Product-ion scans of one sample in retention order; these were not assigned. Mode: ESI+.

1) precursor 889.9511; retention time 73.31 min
184.0736 100
364.9103 8
368.3169 8
402.4039 9
509.7296 7
591.5209 9
710.7884 9

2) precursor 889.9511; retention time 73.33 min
207.1826 3
535.7172 4
538.7559 5
552.6340 4
564.6334 4
565.6159 5
589.6270 4
591.6934 14
594.8253 3
603.7125 4
605.7496 3
606.6968 5
609.7748 4
617.8970 9
622.7591 3
625.5011 3
668.8841 3
789.7053 4
812.0538 3
815.8035 8
833.0328 7
838.1389 14
855.1365 4
856.1624 48
863.0667 3
872.9062 35
873.9841 100
874.8618 3

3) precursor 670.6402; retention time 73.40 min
280.3143 6
369.3461 46
370.3737 100
371.4320 53
389.4027 8
397.4585 13
425.5066 13
483.5506 6
486.9171 6
523.8144 6
533.8722 6
537.6241 6
539.9599 10
552.7645 33
553.6907 83
556.5999 10
565.4362 6
572.9517 7
594.4166 18
595.2142 5
610.5662 10
612.5162 6
634.7325 18
635.6810 8
640.2836 7
652.8206 85
653.8101 14
654.7881 6

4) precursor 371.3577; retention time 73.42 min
135.0840 29
147.0446 24
148.0978 23
149.0770 26
161.1248 24
162.1053 28
176.1187 25
189.1430 25
190.1298 30
203.1901 25
204.1639 36
215.1589 30
216.1892 40
220.2716 23
230.1747 34
234.2281 40
243.2392 41
244.2197 100
245.2466 33
248.2560 23
258.2269 55
259.2228 37
260.2543 62
261.2700 22
274.2580 43
287.2751 21
288.2830 48
289.3002 26

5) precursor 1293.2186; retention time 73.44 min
557.6913 8
598.6602 8
652.7703 16
673.8599 10
681.6006 18
742.6161 9
871.7775 10
911.8447 9
915.9459 10
933.9844 16
1011.9644 10
1042.0887 8
1057.8258 27
1062.3485 9
1083.9329 21
1097.9585 8
1123.9443 14
1163.1799 12
1191.4452 15
1196.2808 18
1219.2118 11
1230.9536 13
1233.2719 24
1248.0566 8
1249.2245 14
1275.2607 100
1276.1942 15
1293.2350 54

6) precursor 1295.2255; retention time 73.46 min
667.4954 18
708.5821 7
722.8826 12
736.9354 16
807.2661 9
988.5467 7
994.0626 12
1011.1246 9
1040.6102 17
1042.0404 27
1042.9684 34
1043.9364 22
1059.0897 9
1061.0272 12
1061.9656 9
1083.1841 7
1118.0320 10
1149.3243 13
1163.7666 7
1196.2955 7
1206.9076 6
1235.4407 14
1249.5532 9
1262.3075 8
1264.9603 10
1276.3431 7
1277.4073 79
1295.2365 100

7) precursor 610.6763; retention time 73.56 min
591.9333 76
592.9107 4
610.6676 100

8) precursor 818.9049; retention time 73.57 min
506.5667 3
507.5699 1
534.5986 3
535.6016 1
548.6133 1
562.6295 8
563.6328 3
566.6240 1
590.6609 3
591.6650 1
800.8978 5
801.9011 3
802.9016 1
818.9070 100

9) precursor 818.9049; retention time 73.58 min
506.7645 20
507.7445 4
534.7809 16
562.8331 53
563.8400 14
590.9062 18
591.8983 5
801.1302 100
802.1180 43

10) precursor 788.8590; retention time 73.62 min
184.0272 100
184.9783 6
284.3553 3
519.8289 3
535.1290 2
552.8057 5
590.9627 2
754.0250 6
770.4156 7
771.0886 23
772.0090 50

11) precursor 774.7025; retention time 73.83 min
184.0733 100

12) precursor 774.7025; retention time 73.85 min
183.9879 52
247.2854 3
369.3781 57
370.4265 100
390.3802 5
405.2901 2
504.3645 2
506.6887 3
580.9402 2
633.7181 4
716.6509 2
731.6397 3
738.9413 2
739.9257 2
746.1044 6
746.9598 4
755.9301 5
756.9296 20
757.8771 37

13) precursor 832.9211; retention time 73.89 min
183.9560 5
342.4031 3
520.7686 17
521.6814 5
534.6551 5
535.6798 3
548.7385 4
561.5469 3
562.6410 6
575.7550 3
576.7396 30
577.9254 6
590.8616 16
591.8999 6
619.9499 3
773.5427 5
774.6400 3
797.7874 7
814.4579 15
815.1052 97
816.0557 100

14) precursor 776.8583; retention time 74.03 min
184.0814 4
272.3350 18
300.3652 38
385.3622 5
390.4394 3
392.3958 12
409.4036 12
652.7809 3
716.7958 2
732.1028 2
759.0181 45
759.9537 100

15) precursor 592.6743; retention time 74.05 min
592.4127 20
593.0181 100

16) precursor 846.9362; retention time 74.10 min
296.3317 1
534.5983 5
535.6011 2
562.6290 1
576.6455 1
590.6606 9
591.6645 4
592.6667 1
594.6556 1
828.9286 5
829.9313 3
830.9342 1
846.9370 100

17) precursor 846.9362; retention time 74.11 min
534.8128 30
535.7756 3
562.8439 4
576.8909 3
590.9090 62
591.8858 7
594.8603 4
829.1703 100
830.1349 18

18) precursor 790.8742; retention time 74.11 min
125.0002 3
184.0734 100
185.0771 9
186.0775 3
534.6024 3
592.6753 15
772.8658 3
790.8739 64

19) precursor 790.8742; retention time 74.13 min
183.9745 44
185.0114 6
283.2830 2
412.4488 2
468.7446 2
519.6284 6
534.7924 11
535.8093 7
547.7113 2
552.6512 7
562.6248 3
563.9161 2
590.7685 2
592.7449 100
605.6849 14
618.8685 2
649.5837 6
660.9119 2
666.8318 3
690.0292 2
730.9714 5
732.5623 3
747.5591 2
748.6783 2
755.8220 6
761.4452 3
772.9683 56
773.9202 93

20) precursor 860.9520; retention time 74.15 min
183.1357 3
197.1374 4
211.1469 4
225.2055 3
370.4359 5
561.6693 2
579.6801 2
589.6924 2
801.7811 2
824.8323 2
826.1035 2
842.1672 5
843.1176 33
843.9790 100

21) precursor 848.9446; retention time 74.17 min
534.8174 10
535.7850 17
590.8972 15
591.8778 38
592.8867 6
830.1516 100
831.1132 23

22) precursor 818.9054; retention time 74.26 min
124.9997 3
184.0733 95
185.0768 21
186.0775 9
562.6275 4
800.8977 4
818.9052 100

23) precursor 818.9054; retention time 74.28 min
183.9780 60
184.9929 21
186.0054 12
506.6552 8
519.7200 3
534.8196 10
535.7732 2
547.6462 12
561.9406 3
562.7338 25
563.6860 5
590.8449 8
591.8928 2
715.0618 2
759.7177 2
774.3463 2
782.8546 4
784.0345 2
788.7282 4
799.8646 4
800.9869 77
801.9437 100
802.5572 3

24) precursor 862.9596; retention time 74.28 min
147.0888 7
160.9551 9
167.0382 8
184.0733 56
203.7815 7
235.1523 7
325.9423 7
326.3339 7
338.2012 10
418.8320 8
482.0184 7
490.1589 10
525.9479 8
544.1854 8
774.8496 11
843.9490 13
862.9686 100

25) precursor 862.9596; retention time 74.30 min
223.2527 3
239.2906 2
464.6891 3
520.6897 3
534.6862 4
563.7015 14
565.7026 3
576.7281 2
577.6006 7
578.8197 3
589.7844 4
590.7888 4
591.6911 8
605.7067 2
606.7607 3
619.7490 2
741.8547 3
761.0289 4
775.2564 4
789.0755 3
803.0245 4
803.8426 5
804.7666 10
832.8961 2
844.0351 18
845.1570 47
845.9738 100
854.6449 3

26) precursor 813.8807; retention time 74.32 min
183.9933 100
185.0865 3
309.3258 4
323.3141 3
365.3854 2
393.4536 4
505.5873 4
516.7111 9
519.7628 3
533.7531 3
544.5822 3
545.5539 3
547.6993 3
561.7769 3
575.6482 3
603.7565 4
631.7674 5
645.8112 3
701.7336 4
729.9257 3
737.4082 3
739.8247 4
754.8823 3
755.8338 6
757.9055 6
787.0292 17
795.8639 80
796.9422 9

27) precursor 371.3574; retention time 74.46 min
129.0524 20
135.0540 22
136.1367 30
146.9874 32
148.0585 22
161.1550 38
162.2012 44
175.1653 14
176.0801 13
190.1899 22
205.2094 21
216.1690 20
217.2103 17
220.2507 18
234.2861 56
235.2190 23
241.1296 18
243.2430 17
245.2418 53
258.2899 24
259.2075 100
261.2226 23
268.2244 17
274.3445 34
288.3474 24
353.4254 84
354.4358 21
355.1017 94

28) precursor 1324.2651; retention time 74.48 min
505.6552 19
592.8828 64
598.7827 23
638.6364 17
736.7616 15
737.8256 15
819.3426 26
1066.0673 14
1069.9965 15
1071.5977 13
1150.3519 34
1177.3917 14
1192.9894 15
1198.3628 16
1206.4431 15
1217.5640 25
1220.2195 27
1231.7593 18
1246.1353 16
1248.4468 38
1264.2878 19
1288.0828 14
1294.2283 36
1294.9760 32
1306.3843 100
1307.3409 52
1315.0242 14
1317.4410 26

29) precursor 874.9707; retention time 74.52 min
125.0004 1
184.0735 18
319.0820 1
386.4407 1
441.1117 1
453.4098 1
504.6777 1
562.6256 2
575.6119 1
590.6599 3
603.5339 1
618.6923 3
619.2794 1
855.9403 1
856.9540 4
860.7198 1
874.9673 100

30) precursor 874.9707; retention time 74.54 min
184.1706 2
519.8002 2
547.8155 4
560.7187 2
562.7369 21
563.9269 5
566.8717 3
575.6651 11
590.8323 17
591.8322 7
594.7848 3
601.8163 5
603.7445 3
618.8577 14
619.9722 8
638.1592 2
638.9122 6
646.9401 4
815.8810 5
816.9155 4
830.8413 3
838.9625 3
840.1526 4
856.0894 7
857.1387 75
858.0635 100

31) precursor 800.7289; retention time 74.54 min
95.0852 2
137.1338 2
184.0734 100
364.3933 3
369.3496 2
476.5215 4
770.8489 3

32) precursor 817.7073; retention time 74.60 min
183.9733 100
184.9893 19
185.9532 6
799.7455 29
800.7812 5

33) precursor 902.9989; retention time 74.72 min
169.1927 2
183.2195 3
225.0663 3
294.3521 2
300.3758 2
547.7661 2
577.0861 3
594.8344 4
603.6036 15
605.0901 3
619.1439 3
629.7657 4
646.9856 3
650.9545 3
739.1768 2
787.9296 2
842.7780 4
845.1561 4
857.1971 3
867.1494 4
867.9030 5
884.3909 16
885.3611 41
886.1915 100
887.0677 4

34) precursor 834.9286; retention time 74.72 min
125.0006 5
131.9187 4
155.9345 4
184.0733 100
243.1126 4
312.1083 5
630.9375 4
641.6595 5
662.1246 5
770.2605 4
789.0230 5
802.9995 5

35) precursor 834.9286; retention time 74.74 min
184.0786 33
225.2676 4
328.1959 7
333.1201 7
535.7341 41
537.0280 9
537.8032 5
547.5706 9
549.6686 10
561.7124 11
563.5961 31
575.6223 12
591.5687 5
603.8627 8
636.9641 15
652.7618 6
653.3940 8
662.7557 5
667.5342 4
680.9092 45
729.3823 5
748.5843 5
775.9091 22
776.7398 100
800.0405 7
803.0927 5
816.8585 54
817.9850 65

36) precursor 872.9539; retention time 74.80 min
492.8521 6
549.6458 5
560.9869 7
564.7661 5
573.6898 9
577.8225 8
587.7058 4
601.8226 5
616.9461 6
618.8234 6
619.8550 8
636.8824 94
720.8613 4
731.7612 7
797.3545 4
799.1015 6
812.0930 5
813.8380 12
814.8433 8
815.9282 5
831.8317 4
838.1250 24
841.1212 5
844.3159 6
855.0615 86
856.0873 100
858.9414 9
863.9750 8

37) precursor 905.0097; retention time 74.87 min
197.0910 3
198.2029 3
212.1422 3
402.2469 3
549.7863 5
551.8486 4
577.8043 3
578.8383 6
579.5988 4
581.8639 3
595.9355 4
603.0959 3
603.7792 5
604.8513 4
605.6917 19
653.4611 4
666.8690 2
819.7778 2
820.6821 3
829.6571 2
844.9896 5
847.0782 3
869.0990 4
870.0101 4
886.3372 21
887.3134 42
888.1716 100
896.6765 4

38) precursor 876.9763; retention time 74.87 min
296.3314 4
297.3355 2
324.3624 3
325.3656 3
352.3942 5
353.3981 4
548.6125 1
549.6161 3
562.6284 20
563.6316 40
564.6357 8
567.6264 3
577.6481 2
590.6599 11
591.6631 27
592.6665 5
595.6559 2
605.6781 3
618.6908 10
619.6941 28
620.6970 8
623.6901 3
646.7220 2
647.7256 8
648.7263 2
857.9601 39
858.9643 16
876.9734 100

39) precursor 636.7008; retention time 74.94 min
324.4868 19
352.5052 22
356.5020 45
618.8811 100
619.8682 13

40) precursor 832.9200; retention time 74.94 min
124.9996 4
184.0733 100
185.0760 5
268.3026 6
300.3259 7
302.1222 3
302.1530 3
353.8282 4
356.3879 5
369.7101 4
373.6617 4
478.7095 3
487.1520 4
548.5662 3
628.3829 3
663.8576 3
832.9227 31

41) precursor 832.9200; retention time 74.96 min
184.1530 22
185.0417 3
355.0953 8
482.5878 5
487.5110 3
488.4874 3
492.1718 4
524.7419 7
547.6383 3
561.6455 14
575.7407 4
576.7621 10
577.9973 4
590.7300 5
591.6818 4
618.8487 4
649.7456 9
670.5724 4
685.3735 4
691.7634 11
700.9301 4
708.8755 7
773.2178 14
773.8368 10
774.7799 10
796.9202 5
814.8671 69
815.9109 100

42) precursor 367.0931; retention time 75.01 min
95.0856 100
96.8827 42
102.9378 41
109.1015 53
127.9811 46
145.1002 60
161.8271 53
189.7717 42
224.9803 83
271.6978 51
284.2983 42
293.0819 39
293.2221 50
349.2979 75

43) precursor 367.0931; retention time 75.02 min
233.2191 2
305.3710 3
307.3199 5
308.9867 100
321.2932 4
325.2662 5
331.3181 3
340.0369 35
348.4054 4
349.3146 34
350.3279 3

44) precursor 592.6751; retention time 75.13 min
591.6633 34
592.3049 1
592.3501 1
592.3928 1
592.4361 1
592.4797 1
592.5242 1
592.6744 100
592.8300 1
592.8716 1
592.9164 1
592.9598 1
593.0027 1
593.0892 1

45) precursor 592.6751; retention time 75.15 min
574.6113 99
575.5915 100

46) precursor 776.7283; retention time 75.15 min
175.8285 2
184.0734 100
185.0774 13
186.0781 5
269.1323 3
270.3117 3
272.2942 5
294.3068 3
296.3298 5
300.3254 9
420.3956 3
520.5833 6
551.7255 3
592.1998 3

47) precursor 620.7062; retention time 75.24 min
620.1389 12
620.9372 100

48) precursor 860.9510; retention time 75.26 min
184.0599 3
552.7170 4
561.5875 3
563.6998 5
581.0419 2
589.6427 2
590.7391 3
604.8588 3
719.8904 11
800.9968 6
801.8147 5
802.7506 3
815.2360 2
824.7851 5
829.0145 2
833.1149 2
843.0281 22
844.0571 100
844.9321 3

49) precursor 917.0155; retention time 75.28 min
225.2162 3
342.3234 2
523.7365 5
549.3378 3
590.8687 3
608.8555 13
632.7280 2
637.5696 4
729.0277 3
809.9404 3
839.6011 3
857.0070 8
857.8108 10
858.8518 8
881.1102 2
882.0347 8
884.7984 3
898.1732 9
898.9203 44
900.0464 100
901.1075 2

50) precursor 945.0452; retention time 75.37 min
609.9131 2
621.1208 5
636.9694 22
643.6473 2
647.8477 4
659.7791 2
675.9753 3
731.0757 3
782.7682 4
783.8788 2
860.0126 2
871.8731 2
882.0215 2
885.0096 5
886.0560 3
887.0456 3
909.1759 3
910.2513 9
913.2396 4
926.4679 19
927.3914 44
928.2194 100

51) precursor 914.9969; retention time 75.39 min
547.7267 3
559.7590 3
578.8729 3
589.5279 2
590.8648 3
592.7207 3
600.6220 4
634.8577 5
635.8402 2
637.5686 3
639.4976 5
646.7872 4
702.9673 5
757.9884 2
817.1928 5
830.7886 4
855.7300 4
856.5984 4
868.3461 3
869.5764 2
870.9774 4
878.9963 5
880.1276 20
882.2261 3
885.2827 4
886.2241 3
896.8290 54
898.0607 100

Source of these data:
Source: Homo sapiens
MS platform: LTQ Orbitrap Velos
Study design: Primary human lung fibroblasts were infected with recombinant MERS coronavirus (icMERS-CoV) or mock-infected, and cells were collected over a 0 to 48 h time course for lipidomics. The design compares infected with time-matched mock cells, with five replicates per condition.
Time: 0 h
Method: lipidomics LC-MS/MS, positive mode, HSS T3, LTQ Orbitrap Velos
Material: primary lung fibroblasts
Treatment: icMERS-CoV infection
Dataset: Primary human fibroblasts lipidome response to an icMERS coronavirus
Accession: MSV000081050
